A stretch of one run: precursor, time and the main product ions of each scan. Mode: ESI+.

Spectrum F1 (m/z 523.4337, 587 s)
  145.0647	5
  159.1010	5
  227.2005	5
  242.2439	26
  256.2633	13
  266.2842	13
  270.2761	15
  284.2968	16
  303.3084	7
  478.1749	6
  490.5266	6
  508.5057	100
  509.5040	9
  523.4387	86

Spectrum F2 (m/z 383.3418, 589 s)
  87.0451	4
  131.0769	5
  145.1017	4
  172.0960	10
  173.1082	6
  186.1137	19
  187.1215	36
  188.1276	7
  213.0726	4
  241.1733	5
  289.2238	4
  321.2055	5
  368.7624	7
  383.3401	100

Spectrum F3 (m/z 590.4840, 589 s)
  89.0572	48
  119.0862	53
  256.9769	53
  284.0909	67
  299.2864	63
  308.3043	63
  309.3269	48
  349.2482	75
  412.2029	50
  485.3041	63
  507.2986	55
  587.4308	52
  587.5024	65
  587.5447	100

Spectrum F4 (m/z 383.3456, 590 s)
  87.0440	4
  157.0736	3
  171.0854	4
  174.0990	4
  187.1253	48
  199.1250	6
  214.1444	4
  301.2928	6
  338.3512	3
  339.2247	4
  356.7398	3
  368.3292	8
  381.3224	4
  383.3444	100

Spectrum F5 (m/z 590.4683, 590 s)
  169.1220	67
  199.1728	68
  217.1922	51
  227.1990	51
  282.2801	53
  311.3018	84
  321.3146	65
  348.2558	82
  429.3267	53
  587.4734	65
  587.5190	70
  587.5535	100
  588.5052	70
  588.5564	54

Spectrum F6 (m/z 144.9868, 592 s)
  98.9509	6
  121.9657	100
  131.9624	33
  144.9888	13

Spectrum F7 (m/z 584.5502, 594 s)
  81.0687	14
  252.2684	43
  270.2757	33
  272.2590	28
  298.3147	43
  507.4748	12
  524.5016	58
  525.5173	28
  549.5483	14
  566.5135	44
  566.5543	42
  567.5529	26
  582.5516	13
  584.5543	100

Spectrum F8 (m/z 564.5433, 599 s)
  213.1801	14
  252.2641	9
  264.2667	54
  266.2841	21
  282.2752	23
  310.3149	14
  515.3035	12
  546.5215	33
  547.5306	22
  550.5101	12
  561.3254	100
  562.3209	13
  562.3742	16
  562.5062	26

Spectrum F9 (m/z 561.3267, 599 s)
  156.0868	8
  189.1112	9
  238.2163	8
  264.2664	30
  415.3609	7
  457.2414	8
  499.3701	8
  515.3231	29
  528.5335	16
  543.4725	8
  546.5289	18
  558.3503	9
  559.3732	55
  561.3228	100

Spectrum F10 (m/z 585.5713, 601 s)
  280.3004	35
  286.2725	24
  298.3087	42
  299.3147	37
  313.2300	20
  316.3234	21
  506.4957	30
  524.5093	54
  548.5338	43
  549.5374	24
  566.5539	100
  567.5201	22
  567.5551	25
  582.5533	16

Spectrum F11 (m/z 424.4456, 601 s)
  130.1252	21
  161.1322	20
  239.1472	13
  271.3140	21
  350.1880	19
  368.1177	19
  377.3109	13
  393.2146	15
  422.3817	100

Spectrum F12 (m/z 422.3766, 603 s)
  99.1161	8
  133.0862	9
  141.0863	7
  146.9810	6
  195.1181	26
  223.1234	21
  256.2640	6
  322.1487	8
  341.1497	5
  410.1851	8
  420.3727	12
  422.3785	100

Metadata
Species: Homo sapiens
MS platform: maXis impact HD
Extract: 90% ethanol-water
Method: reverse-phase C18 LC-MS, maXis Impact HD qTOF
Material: stool (fecal swab)
Dataset: American Gut Phase 1 - Metabolomics
Keywords: human, stool, fecal, metabolome
